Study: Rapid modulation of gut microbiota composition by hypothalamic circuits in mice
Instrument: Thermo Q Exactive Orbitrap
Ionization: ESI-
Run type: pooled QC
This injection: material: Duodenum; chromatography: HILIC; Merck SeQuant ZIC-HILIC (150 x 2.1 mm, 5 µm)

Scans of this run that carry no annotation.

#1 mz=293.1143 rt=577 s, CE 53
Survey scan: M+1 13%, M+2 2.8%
293.1128 99
252.1653 56
164.0737 60
145.8253 53
143.8610 56
135.1548 59
102.0575 76
91.9898 72
68.9959 100

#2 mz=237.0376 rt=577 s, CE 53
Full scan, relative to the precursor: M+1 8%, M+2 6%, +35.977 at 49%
142.8172 71
90.0854 64
85.0709 71
63.0380 71
61.9884 100

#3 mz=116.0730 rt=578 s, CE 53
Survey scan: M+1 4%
116.0731 100
91.9946 15
91.9893 35
74.9120 13

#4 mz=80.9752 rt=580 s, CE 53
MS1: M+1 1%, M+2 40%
72.1772 94
61.2650 100
53.9720 87
53.6715 87

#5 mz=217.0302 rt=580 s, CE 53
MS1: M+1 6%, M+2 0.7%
149.3784 64
98.4014 65
91.9942 79
91.9894 100
76.2448 58
69.1312 67
67.2725 62
61.1592 55
56.3894 60
56.1869 63
50.3096 51

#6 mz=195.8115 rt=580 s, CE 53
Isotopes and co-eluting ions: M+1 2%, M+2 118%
195.8122 20
192.2150 6
160.8434 100
91.9902 13

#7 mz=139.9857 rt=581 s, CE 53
139.9859 44
136.6216 11
112.5203 11
95.9355 100
63.2362 10

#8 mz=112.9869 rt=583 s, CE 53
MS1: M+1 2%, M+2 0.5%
112.9871 3
68.9959 100

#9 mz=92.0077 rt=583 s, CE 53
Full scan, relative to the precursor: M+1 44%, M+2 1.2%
86.5679 83
86.5114 100
85.9047 78
59.1380 74
57.1176 79

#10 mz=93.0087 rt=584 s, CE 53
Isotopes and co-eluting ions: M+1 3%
93.0107 79
90.7999 51
67.5842 39
65.0147 100
64.0067 44
53.1149 39
51.1202 42

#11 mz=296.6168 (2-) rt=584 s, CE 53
512.2690 49
179.6938 4
176.2683 4
162.5467 4
135.3083 4
124.0084 7
106.9820 11
96.9611 26
91.9934 9
91.9882 7
80.9656 99
79.9577 100
68.9959 16
55.0177 4

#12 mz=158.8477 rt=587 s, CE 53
158.8477 100
108.0869 9
91.9910 14
74.9448 7
68.9958 18

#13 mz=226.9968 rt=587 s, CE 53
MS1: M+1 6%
122.8405 37
112.9893 100
105.1345 41
99.0100 49
71.0142 54
59.0137 69

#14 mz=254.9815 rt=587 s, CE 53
190.0530 24
173.0103 50
132.0946 27
112.9895 100
99.0100 46
80.9658 69
61.9884 28
59.0137 24
50.0275 17

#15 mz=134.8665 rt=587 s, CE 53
134.8668 100
92.0262 43
91.9887 7
89.0252 10
75.0090 5
73.0235 3
66.0099 6
65.0146 10

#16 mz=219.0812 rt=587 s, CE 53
219.0816 8
215.9772 5
182.9900 6
172.9587 8
154.9488 44
112.9870 25
105.0711 5
91.9896 10
68.9958 100

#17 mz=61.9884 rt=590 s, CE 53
61.9884 100

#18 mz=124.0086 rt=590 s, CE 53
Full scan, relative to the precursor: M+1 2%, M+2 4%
124.0087 13
80.9656 100
79.9577 42

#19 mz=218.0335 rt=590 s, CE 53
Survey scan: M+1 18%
181.3886 76
149.0185 81
105.5116 68
92.7509 71
91.9905 100
59.5131 60
57.1433 58
50.2771 52

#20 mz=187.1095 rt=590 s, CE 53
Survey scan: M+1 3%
187.1097 100
143.1201 26
99.9268 39
91.9934 44
88.0410 63
61.9884 49
52.9871 20

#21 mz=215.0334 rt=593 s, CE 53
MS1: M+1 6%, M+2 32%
215.0342 100
195.1190 56
132.0208 50
96.0220 53
61.9327 50

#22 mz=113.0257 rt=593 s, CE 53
68.9959 100

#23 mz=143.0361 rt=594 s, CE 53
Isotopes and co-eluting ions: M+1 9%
91.9917 100
71.5055 70
60.3845 69

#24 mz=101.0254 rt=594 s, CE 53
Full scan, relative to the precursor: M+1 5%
83.8633 100
76.7221 92
59.3037 97
58.2453 86

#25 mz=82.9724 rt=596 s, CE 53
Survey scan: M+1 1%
83.0256 100
82.9546 91

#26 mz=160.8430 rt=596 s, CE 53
160.8432 100
133.8423 7
91.9918 11
85.0301 9
82.8703 7
80.8687 8
71.0142 18

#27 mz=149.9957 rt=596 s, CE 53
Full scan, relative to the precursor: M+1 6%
149.9962 100
75.0499 52
65.8824 53
59.0106 44
56.9090 57

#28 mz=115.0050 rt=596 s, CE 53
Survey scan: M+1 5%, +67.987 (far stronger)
115.0050 28
91.9911 36
71.0142 100
68.9959 29

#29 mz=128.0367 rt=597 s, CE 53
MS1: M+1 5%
128.0369 100
126.0753 10
91.9900 14
76.9162 8

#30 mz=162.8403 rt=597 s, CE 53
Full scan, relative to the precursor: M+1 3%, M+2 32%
162.8405 100
118.9937 5
113.0171 5
101.9766 6
91.9917 7
